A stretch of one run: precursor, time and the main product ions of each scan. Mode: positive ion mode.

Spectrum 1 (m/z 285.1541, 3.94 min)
+++ (>25%): [116.9665 156.9974]
++ (5-25%): [80.9459 142.9818 197.0286 98.9562 115.9703 117.9663 157.9977 159.0129]
+ (<5%): [156.0012 199.0442 183.0128 198.0299]

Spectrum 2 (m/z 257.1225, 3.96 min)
+++ (>25%): [130.9819 116.9665]
++ (5-25%): [80.9458 156.9974 131.9534 173.0289 171.0129 131.9816 129.9857 142.9818 159.0132]
+ (<5%): [98.9561 115.9703 117.9664]

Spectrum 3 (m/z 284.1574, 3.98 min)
+++ (>25%): [116.9665 156.9974]
++ (5-25%): [80.9459 142.9818 197.0287 115.9703 159.0130 98.9561 114.9712 156.0012]
+ (<5%): [155.0020 199.0443 183.0129 79.9496]

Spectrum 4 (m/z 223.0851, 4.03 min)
+++ (>25%): [84.9605]
++ (5-25%): [102.9707 71.9528 56.9658 163.0276 97.0082 72.9380 90.9484 55.9354 145.0171]
+ (<5%): [116.9848 120.9811 56.9433 105.9352]

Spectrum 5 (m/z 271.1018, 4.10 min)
+++ (>25%): [116.9665 144.9610]
++ (5-25%): [159.0130 117.9663 80.9458 115.9703]
+ (<5%): [187.0076 98.9561 55.9354 108.9141 90.9038 81.0706 67.0551 72.9380]

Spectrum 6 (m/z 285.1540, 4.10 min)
+++ (>25%): [116.9665 156.9974]
++ (5-25%): [80.9458 197.0287 142.9818 98.9562 117.9663 159.0130 115.9702]
+ (<5%): [157.9983 156.0010 183.0128 199.0442 79.9497]

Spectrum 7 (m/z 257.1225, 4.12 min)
+++ (>25%): [130.9819 116.9665]
++ (5-25%): [80.9458 131.9533 156.9975 173.0288 171.0130 131.9816 159.0132 142.9818 129.9857 115.9703]
+ (<5%): [98.9560 117.9663]

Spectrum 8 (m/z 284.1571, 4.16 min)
+++ (>25%): [116.9665 156.9974]
++ (5-25%): [80.9458 142.9817 197.0286 115.9703 159.0130 114.9712 98.9561 156.0010]
+ (<5%): [155.0019 199.0443 183.0125 79.9497]

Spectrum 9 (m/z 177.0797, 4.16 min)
+++ (>25%): [84.9604 56.9658 91.0549 71.9528 97.0082]
++ (5-25%): [57.9358 72.9380 88.0222 102.9707 163.0277 59.9312 65.0395 55.9355 90.9483]

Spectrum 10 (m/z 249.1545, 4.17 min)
+++ (>25%): [105.0038 123.0140 86.9934]
++ (5-25%): [147.0501 106.0044 165.0607 68.9831 88.9531 55.9355 90.9483]
+ (<5%): [53.9401 72.9380 124.0147 87.9941]

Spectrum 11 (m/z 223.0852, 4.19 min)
+++ (>25%): [84.9605]
++ (5-25%): [102.9707 71.9528 56.9658 97.0082 163.0277 90.9484 72.9380 145.0172 55.9355]
+ (<5%): [116.9848 56.9433 120.9811 91.9409]

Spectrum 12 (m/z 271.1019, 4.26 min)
+++ (>25%): [116.9665]
++ (5-25%): [144.9610 159.0131 117.9663 80.9458 115.9703 187.0078]
+ (<5%): [90.9039 108.9143 98.9561 81.0706 67.0552 126.9244 95.0861]

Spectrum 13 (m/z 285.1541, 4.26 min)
+++ (>25%): [116.9665 156.9974]
++ (5-25%): [80.9459 142.9819 197.0287 98.9562 117.9664 159.0130 115.9702 157.9977]
+ (<5%): [156.0008 183.0130 199.0443 198.0305]

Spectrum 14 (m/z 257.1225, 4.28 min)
+++ (>25%): [130.9819 116.9665]
++ (5-25%): [131.9533 80.9458 156.9974 173.0290 171.0130 131.9816 129.9857 142.9819 98.9562 159.0131]
+ (<5%): [115.9703 117.9663]

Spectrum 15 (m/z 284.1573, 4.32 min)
+++ (>25%): [116.9665 156.9974]
++ (5-25%): [80.9458 142.9818 197.0286 115.9703 98.9561 156.0011 159.0130 114.9712]
+ (<5%): [155.0020 199.0443 183.0130 78.9506]

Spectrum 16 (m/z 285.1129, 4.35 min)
+++ (>25%): [116.9665 156.9974]
++ (5-25%): [80.9458 142.9818 197.0286 98.9561 159.0130 117.9663 115.9702 157.9977]
+ (<5%): [156.0010 199.0441 183.0129 130.9819]

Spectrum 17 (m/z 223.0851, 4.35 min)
+++ (>25%): [84.9606]
++ (5-25%): [102.9707 97.0082 71.9528 163.0276 56.9658 145.0171 90.9483 72.9380]
+ (<5%): [55.9354 120.9810 116.9848 91.9409 107.0012]

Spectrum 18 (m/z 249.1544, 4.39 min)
+++ (>25%): [105.0037 86.9934 123.0140]
++ (5-25%): [147.0500 106.0044 68.9830 165.0606 88.9530]
+ (<5%): [55.9354 87.9940 124.0146 72.9380 90.9483 148.0512]

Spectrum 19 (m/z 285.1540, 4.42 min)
+++ (>25%): [116.9665 156.9974]
++ (5-25%): [80.9458 142.9818 197.0285 98.9561 115.9702 117.9662 159.0132 157.9985]
+ (<5%): [156.0010 199.0441 183.0132 198.0301]

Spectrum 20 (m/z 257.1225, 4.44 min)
+++ (>25%): [130.9819 116.9665]
++ (5-25%): [131.9533 156.9974 80.9458 173.0289 171.0129 131.9815 159.0128 129.9856 142.9818 115.9703]
+ (<5%): [98.9560 117.9662]

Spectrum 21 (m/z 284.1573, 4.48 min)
+++ (>25%): [116.9664 156.9973]
++ (5-25%): [80.9458 142.9817 197.0284 115.9702 114.9711 98.9561 159.0129 156.0010 155.0019]
+ (<5%): [199.0445 183.0130 79.9496]

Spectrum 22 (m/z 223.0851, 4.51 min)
+++ (>25%): [84.9605]
++ (5-25%): [102.9707 97.0081 71.9528 163.0275 56.9658 145.0170 90.9484 72.9380]
+ (<5%): [120.9810 55.9354 116.9847 91.9409 75.9461]

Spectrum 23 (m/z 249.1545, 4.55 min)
+++ (>25%): [105.0037 86.9934 123.0140]
++ (5-25%): [147.0501 68.9830 106.0044 165.0607 88.9531]
+ (<5%): [87.9939 124.0147 72.9380 55.9355 90.9483 148.0514]

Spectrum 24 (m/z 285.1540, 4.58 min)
+++ (>25%): [116.9665 156.9974]
++ (5-25%): [80.9458 142.9818 197.0286 98.9561 117.9663 115.9703 159.0128 157.9980]
+ (<5%): [156.0012 183.0130 199.0446 81.9458]

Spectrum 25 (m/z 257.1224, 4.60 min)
+++ (>25%): [130.9819 116.9665]
++ (5-25%): [131.9533 156.9973 80.9458 173.0289 171.0129 131.9815 159.0130 142.9817 129.9858 115.9702]
+ (<5%): [98.9561 117.9662]

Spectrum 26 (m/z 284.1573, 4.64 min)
+++ (>25%): [116.9665 156.9974]
++ (5-25%): [80.9458 142.9817 197.0286 115.9703 98.9561 159.0131 114.9712 156.0010]
+ (<5%): [155.0019 199.0443 183.0130 79.9497]

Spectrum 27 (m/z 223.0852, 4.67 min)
+++ (>25%): [84.9605]
++ (5-25%): [102.9707 97.0082 71.9528 56.9658 163.0276 145.0171 90.9484]
+ (<5%): [72.9380 116.9847 55.9355 120.9810 78.9978 91.9409]

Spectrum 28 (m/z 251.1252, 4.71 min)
+++ (>25%): [90.9483 55.9354 72.9380 84.9604 105.9352 107.0012]
++ (5-25%): [136.9531 118.9428 97.0081 123.9456 71.9528 135.9455 108.9586 116.9636]

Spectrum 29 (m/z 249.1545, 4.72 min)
+++ (>25%): [105.0038 86.9934 123.0140]
++ (5-25%): [147.0501 68.9831 106.0044 165.0607]
+ (<5%): [87.9940 124.0149 88.9530 55.9355 90.9483 72.9380 148.0513]

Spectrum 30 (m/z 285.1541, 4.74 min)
+++ (>25%): [116.9665 156.9974]
++ (5-25%): [80.9458 142.9818 197.0287 98.9561 115.9704 117.9662 159.0131]
+ (<5%): [157.9983 156.0011 183.0124 199.0443 198.0298]

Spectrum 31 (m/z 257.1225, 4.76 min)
+++ (>25%): [130.9819 116.9665]
++ (5-25%): [131.9533 80.9458 156.9975 173.0289 171.0129 131.9815 159.0129 129.9855 142.9817 98.9560 115.9702]
+ (<5%): [117.9663]

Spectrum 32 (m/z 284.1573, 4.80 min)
+++ (>25%): [116.9665 156.9974]
++ (5-25%): [80.9459 142.9818 197.0287 115.9703 159.0130 98.9561 114.9712 156.0012]
+ (<5%): [155.0020 183.0130 199.0444 79.9498]

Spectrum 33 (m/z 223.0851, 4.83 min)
+++ (>25%): [84.9605]
++ (5-25%): [97.0082 102.9707 71.9528 56.9658 163.0276 145.0170 90.9483]
+ (<5%): [72.9380 120.9810 116.9848 55.9354 78.9978 91.9409]

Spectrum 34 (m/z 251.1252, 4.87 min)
+++ (>25%): [90.9483 55.9354 72.9380 84.9604 105.9352 97.0082 107.0013]
++ (5-25%): [118.9429 71.9528 135.9454 136.9531 70.9587 88.9909 71.9302]

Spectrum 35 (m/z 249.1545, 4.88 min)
+++ (>25%): [105.0037 86.9934 123.0140]
++ (5-25%): [147.0500 68.9830 106.0044 165.0607 87.9940]
+ (<5%): [124.0146 55.9354 88.9531 72.9380 90.9482 148.0515]

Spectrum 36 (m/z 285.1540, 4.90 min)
+++ (>25%): [116.9665 156.9974]
++ (5-25%): [80.9458 142.9818 197.0285 98.9561 115.9703 117.9663 157.9977 159.0129]
+ (<5%): [156.0012 199.0444 183.0126 198.0300]

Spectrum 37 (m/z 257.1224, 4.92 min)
+++ (>25%): [130.9819 116.9665]
++ (5-25%): [131.9533 156.9973 80.9458 173.0290 171.0130 159.0130 131.9814 142.9818 129.9857 98.9561 115.9702]
+ (<5%): [117.9661]

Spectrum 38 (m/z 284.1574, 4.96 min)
+++ (>25%): [116.9665 156.9974]
++ (5-25%): [80.9458 197.0287 142.9818 115.9703 114.9712 159.0129 98.9561 156.0012]
+ (<5%): [155.0020 183.0131 199.0443 131.9532]

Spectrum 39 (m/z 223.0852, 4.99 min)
+++ (>25%): [84.9606]
++ (5-25%): [97.0082 102.9707 71.9528 56.9658 163.0276 145.0171]
+ (<5%): [72.9380 90.9485 120.9811 116.9848 78.9979 55.9355 91.9410]

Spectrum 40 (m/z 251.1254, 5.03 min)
+++ (>25%): [90.9484 55.9354 72.9380 84.9604 105.9352 118.9429 71.9528 74.9536 107.0014 135.9454]
++ (5-25%): [70.9588 88.9909 97.0082 116.9638]

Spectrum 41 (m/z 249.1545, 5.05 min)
+++ (>25%): [105.0038 86.9934 123.0140]
++ (5-25%): [68.9831 147.0501 106.0044 165.0607 87.9941]
+ (<5%): [124.0148 55.9354 88.9531 148.0514 72.9380 90.9483]

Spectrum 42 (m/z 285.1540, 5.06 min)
+++ (>25%): [116.9665 156.9974]
++ (5-25%): [80.9458 142.9818 197.0288 98.9561 117.9663 159.0128 157.9980 115.9703]
+ (<5%): [156.0010 183.0133 199.0438 81.9457]

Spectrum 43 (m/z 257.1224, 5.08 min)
+++ (>25%): [130.9819 116.9665]
++ (5-25%): [131.9533 156.9974 80.9459 173.0289 171.0131 159.0129 131.9815 129.9858 142.9817 115.9703]
+ (<5%): [98.9561 117.9665]

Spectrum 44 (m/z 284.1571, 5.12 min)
+++ (>25%): [116.9665 156.9974]
++ (5-25%): [80.9458 142.9817 197.0287 115.9703 114.9712 98.9561 159.0129 156.0010]
+ (<5%): [155.0022 183.0132 199.0442 79.9498]

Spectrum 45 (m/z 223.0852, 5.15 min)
+++ (>25%): [84.9605]
++ (5-25%): [97.0082 102.9707 71.9528 56.9658 163.0275 145.0171 90.9483]
+ (<5%): [72.9380 116.9848 78.9977 120.9811 91.9409 58.9437]

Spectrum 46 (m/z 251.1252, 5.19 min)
+++ (>25%): [90.9483 55.9354 72.9380 84.9604 107.0013 97.0082 71.9528 105.9352]
++ (5-25%): [106.0044 136.9532 105.0037 118.9428 135.9454 123.9455]

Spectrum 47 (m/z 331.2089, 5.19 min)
+++ (>25%): [229.0746 331.2089 247.0848 90.9484 55.9355]
++ (5-25%): [186.9360 98.9847 130.9791 211.0634 72.9380 148.9898 271.1210 84.9605 248.9723]

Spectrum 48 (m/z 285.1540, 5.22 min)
+++ (>25%): [116.9665 156.9974]
++ (5-25%): [80.9458 142.9818 197.0287 98.9561 159.0129 117.9663 115.9703 157.9976]
+ (<5%): [156.0013 199.0443 183.0133 198.0307]

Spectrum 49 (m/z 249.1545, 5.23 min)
+++ (>25%): [105.0038 86.9934 123.0140]
++ (5-25%): [147.0501 68.9831 106.0044 165.0607 87.9941]
+ (<5%): [124.0148 88.9531 55.9354 148.0512 72.9380 69.9838]

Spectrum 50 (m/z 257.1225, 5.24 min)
+++ (>25%): [130.9819 116.9665]
++ (5-25%): [131.9533 80.9459 156.9975 173.0289 159.0129 171.0129 131.9816 129.9857 98.9561 142.9818]
+ (<5%): [115.9703 117.9665]

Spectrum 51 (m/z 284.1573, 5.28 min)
+++ (>25%): [116.9665 156.9974]
++ (5-25%): [80.9459 142.9818 197.0287 115.9703 114.9712 98.9561 156.0011 159.0130]
+ (<5%): [155.0021 183.0131 199.0445 134.9754]

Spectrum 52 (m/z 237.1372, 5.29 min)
+++ (>25%): [84.9605 97.0082 90.9484]
++ (5-25%): [72.9380 56.9658 55.9354 102.9708 78.9979 71.9528 125.0027 163.0276 56.9433 136.9531 118.9428]

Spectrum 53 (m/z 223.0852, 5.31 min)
+++ (>25%): [84.9605]
++ (5-25%): [97.0082 102.9707 71.9528 56.9658 163.0276 145.0172 90.9484]
+ (<5%): [72.9380 78.9978 116.9848 120.9810 91.9410 58.9437]

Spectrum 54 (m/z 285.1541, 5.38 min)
+++ (>25%): [116.9665 156.9975]
++ (5-25%): [80.9459 197.0287 142.9818 98.9562 159.0132 117.9664 157.9981 115.9703]
+ (<5%): [156.0012 199.0443 183.0123 198.0305]

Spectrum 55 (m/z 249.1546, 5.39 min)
+++ (>25%): [105.0038 86.9935 123.0141]
++ (5-25%): [147.0502 68.9831 106.0044 165.0607 87.9941]
+ (<5%): [124.0148 148.0511 55.9355 88.9531 90.9484 72.9380]

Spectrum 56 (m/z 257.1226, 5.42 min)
+++ (>25%): [130.9819 116.9665 131.9533]
++ (5-25%): [156.9974 80.9458 173.0292 159.0130 171.0132 131.9816 142.9819 129.9857 115.9704]
+ (<5%): [98.9562 81.0708]

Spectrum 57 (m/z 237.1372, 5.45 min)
+++ (>25%): [84.9605 97.0082 90.9484]
++ (5-25%): [72.9380 56.9658 55.9355 102.9708 125.0027 163.0276 71.9528 78.9979 136.9530 118.9429 139.0545]

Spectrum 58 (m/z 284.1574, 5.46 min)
+++ (>25%): [116.9665 156.9974]
++ (5-25%): [80.9458 142.9819 197.0287 115.9703 98.9561 114.9712 159.0129 156.0012]
+ (<5%): [155.0019 183.0132 199.0444 78.9505]

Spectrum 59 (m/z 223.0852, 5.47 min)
+++ (>25%): [84.9605]
++ (5-25%): [97.0082 102.9707 71.9528 56.9658 163.0276 145.0171]
+ (<5%): [90.9484 78.9978 72.9380 116.9848 58.9437 120.9811 91.9410]

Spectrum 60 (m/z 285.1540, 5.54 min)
+++ (>25%): [116.9665 156.9974]
++ (5-25%): [80.9459 197.0286 142.9818 117.9663 98.9562 115.9703 159.0131 157.9982]
+ (<5%): [156.0013 199.0444 183.0130 134.9754]

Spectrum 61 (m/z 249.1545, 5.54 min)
+++ (>25%): [105.0038 86.9934]
++ (5-25%): [123.0140 68.9831 147.0501 106.0044 165.0606 87.9940]
+ (<5%): [124.0146 55.9354 88.9531 148.0514 72.9380 69.9838]

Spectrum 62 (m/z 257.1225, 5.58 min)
+++ (>25%): [130.9819 116.9664 131.9533]
++ (5-25%): [156.9973 173.0290 80.9458 171.0130 159.0129 131.9816 129.9857 142.9818 115.9702 98.9561]
+ (<5%): [67.0551]

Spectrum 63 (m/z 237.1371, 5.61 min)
+++ (>25%): [84.9604 97.0082 90.9483]
++ (5-25%): [56.9658 72.9380 55.9354 102.9707 125.0026 78.9978 71.9528 163.0276 139.0545 56.9432 145.0171]

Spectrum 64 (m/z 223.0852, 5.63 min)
+++ (>25%): [84.9605]
++ (5-25%): [97.0081 102.9707 71.9528 56.9658 163.0276 145.0170 90.9483]
+ (<5%): [72.9380 78.9978 116.9847 91.9409 58.9437 92.9487]

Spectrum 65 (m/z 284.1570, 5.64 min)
+++ (>25%): [116.9665 156.9974]
++ (5-25%): [80.9458 142.9818 197.0286 115.9702 114.9711 98.9560 159.0129 156.0009]
+ (<5%): [155.0020 199.0443 183.0130 134.9754]

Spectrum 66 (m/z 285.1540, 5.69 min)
+++ (>25%): [116.9665 156.9974]
++ (5-25%): [80.9458 142.9817 197.0285 117.9664 98.9560 159.0129 115.9702 157.9979]
+ (<5%): [156.0011 199.0444 183.0131 118.9800]

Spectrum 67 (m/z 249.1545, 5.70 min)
+++ (>25%): [105.0038 86.9934 123.0140]
++ (5-25%): [68.9831 147.0501 106.0044 87.9941 165.0608]
+ (<5%): [124.0147 55.9354 72.9380 69.9837 88.9531 148.0518]

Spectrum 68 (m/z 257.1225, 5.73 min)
+++ (>25%): [130.9818 116.9665 131.9533]
++ (5-25%): [80.9458 156.9973 173.0291 159.0130 171.0131 131.9814 115.9702 129.9855 98.9559]
+ (<5%): [142.9818 69.0708]

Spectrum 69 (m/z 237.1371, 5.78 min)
+++ (>25%): [84.9605 97.0082 90.9484]
++ (5-25%): [56.9658 72.9380 55.9355 102.9707 125.0026 78.9978 71.9528 163.0276 56.9433 136.9532 139.0544]

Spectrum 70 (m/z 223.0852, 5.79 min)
+++ (>25%): [84.9605 97.0082]
++ (5-25%): [102.9707 71.9528 56.9658 163.0276 145.0171]
+ (<5%): [90.9484 78.9978 72.9380 116.9849 91.9409 58.9437 92.9488]

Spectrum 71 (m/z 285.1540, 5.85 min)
+++ (>25%): [116.9665 156.9974]
++ (5-25%): [80.9458 142.9817 197.0286 98.9561 117.9662 159.0131 115.9702 157.9976]
+ (<5%): [156.0012 199.0449 183.0132 134.9754]

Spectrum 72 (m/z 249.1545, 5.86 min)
+++ (>25%): [105.0038 86.9934]
++ (5-25%): [123.0141 68.9831 147.0501 106.0044 87.9941 165.0607]
+ (<5%): [124.0149 69.9838 55.9355 148.0511 72.9380 70.9588]

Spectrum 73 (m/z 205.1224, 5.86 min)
+++ (>25%): [84.9604]
++ (5-25%): [71.9528 56.9658 102.9708]
+ (<5%): [91.0549 145.0172 105.0705 163.0279 117.0703 79.0550 119.0859 117.0225 85.9640 103.0547]

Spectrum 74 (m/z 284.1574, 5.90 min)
+++ (>25%): [116.9665 156.9974]
++ (5-25%): [80.9459 197.0287 142.9818 115.9703 159.0130 114.9712 98.9562 156.0012]
+ (<5%): [155.0021 199.0443 183.0128 91.9410]

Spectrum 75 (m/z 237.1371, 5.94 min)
+++ (>25%): [84.9604 97.0082]
++ (5-25%): [90.9484 56.9658 78.9979 72.9380 55.9355 102.9708 56.9433 71.9528 118.9430 74.9537 117.0230 125.0028]

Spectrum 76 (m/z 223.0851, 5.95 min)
+++ (>25%): [84.9605 97.0082]
++ (5-25%): [102.9707 71.9528 56.9658 163.0277 145.0171 90.9483 78.9979]
+ (<5%): [72.9380 116.9847 91.9409 75.9462 139.0546]

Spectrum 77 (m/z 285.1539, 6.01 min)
+++ (>25%): [116.9665 156.9974]
++ (5-25%): [80.9459 142.9818 197.0285 117.9664 98.9561 115.9704 157.9976 159.0130]
+ (<5%): [156.0011 199.0444 183.0127 118.9802]

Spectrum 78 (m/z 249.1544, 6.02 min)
+++ (>25%): [105.0038 86.9934]
++ (5-25%): [123.0141 68.9831 147.0501 106.0044 87.9941 165.0608]
+ (<5%): [69.9838 124.0148 148.0513 72.9381 55.9355 70.9588]

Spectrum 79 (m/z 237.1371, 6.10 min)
+++ (>25%): [84.9605 97.0082]
++ (5-25%): [56.9658 90.9483 72.9380 78.9978 55.9355 102.9706 71.9528 125.0028 56.9433 118.9430 74.9537 106.9925]

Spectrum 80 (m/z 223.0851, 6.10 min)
+++ (>25%): [84.9605 97.0082]
++ (5-25%): [102.9706 71.9528 56.9658 163.0276 78.9978 145.0172]
+ (<5%): [90.9483 116.9848 72.9380 91.9410 58.9437 139.0546]

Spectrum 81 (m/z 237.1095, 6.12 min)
+++ (>25%): [84.9604 97.0082]
++ (5-25%): [90.9483 56.9658 72.9380 78.9978 55.9355 71.9528 102.9707 125.0027 56.9432 163.0277 106.9923 117.0227]

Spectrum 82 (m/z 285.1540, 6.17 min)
+++ (>25%): [116.9665 156.9974]
++ (5-25%): [80.9459 142.9818 197.0287 159.0129 98.9561 117.9663 115.9703 157.9979]
+ (<5%): [156.0012 199.0448 183.0137 118.9802]

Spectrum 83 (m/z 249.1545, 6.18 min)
+++ (>25%): [105.0038 86.9934 68.9831]
++ (5-25%): [123.0140 147.0501 106.0044 87.9940]
+ (<5%): [165.0605 69.9837 124.0147 148.0513 129.0398 72.9380 55.9354]

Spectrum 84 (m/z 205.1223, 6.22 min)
+++ (>25%): [84.9604]
++ (5-25%): [71.9528 56.9658 102.9707 91.0549]
+ (<5%): [145.0170 105.0703 163.0275 119.0859 79.0550 117.0701 130.0775 85.9638 87.0449]

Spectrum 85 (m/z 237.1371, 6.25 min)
+++ (>25%): [84.9604 97.0082 90.9483]
++ (5-25%): [56.9658 72.9380 102.9707 55.9355 125.0026 78.9978 71.9528 163.0276 139.0543 135.0329 56.9433]

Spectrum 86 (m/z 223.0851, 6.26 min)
+++ (>25%): [84.9605 97.0082]
++ (5-25%): [102.9706 71.9528 56.9658 163.0276 78.9978 145.0171 90.9483]
+ (<5%): [116.9848 91.9409 72.9380 58.9437 75.9462]

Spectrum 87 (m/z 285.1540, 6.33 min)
+++ (>25%): [116.9665 156.9974]
++ (5-25%): [80.9458 142.9819 197.0286 98.9561 159.0128 115.9702 117.9663 157.9978]
+ (<5%): [183.0130 156.0011 118.9803 199.0439]

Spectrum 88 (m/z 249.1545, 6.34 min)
+++ (>25%): [105.0038 86.9934]
++ (5-25%): [68.9831 123.0141 147.0502 106.0044 87.9941]
+ (<5%): [165.0607 69.9838 124.0150 148.0514 55.9355 88.9532 129.0398]

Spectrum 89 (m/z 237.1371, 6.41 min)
+++ (>25%): [84.9604 97.0082 56.9658]
++ (5-25%): [90.9483 72.9380 102.9707 55.9354 125.0026 78.9978 71.9528 163.0276 139.0544 135.0327 145.0170]

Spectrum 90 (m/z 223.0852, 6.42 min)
+++ (>25%): [84.9605 97.0082]
++ (5-25%): [102.9706 71.9528 56.9658 163.0275 78.9978 145.0171 90.9483]
+ (<5%): [116.9848 72.9380 58.9436 91.9408 139.0544]

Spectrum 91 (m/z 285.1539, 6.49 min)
+++ (>25%): [116.9665 156.9974]
++ (5-25%): [80.9458 142.9818 197.0285 98.9561 117.9662 159.0129 157.9981 115.9703]
+ (<5%): [156.0008 183.0128 118.9802 93.9363]

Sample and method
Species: Desmonostoc muscorum
Instrument: Q Exactive Focus
Preparation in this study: SPE fractionation with n-hexane, ethyl acetate and methanol; analysed on a Q Exactive Focus.
Method: Q Exactive Focus
Strain: LEGE 12446
Material: cyanobacterial biomass extract
Dataset: Desmonostoc muscorum LEGE 12446
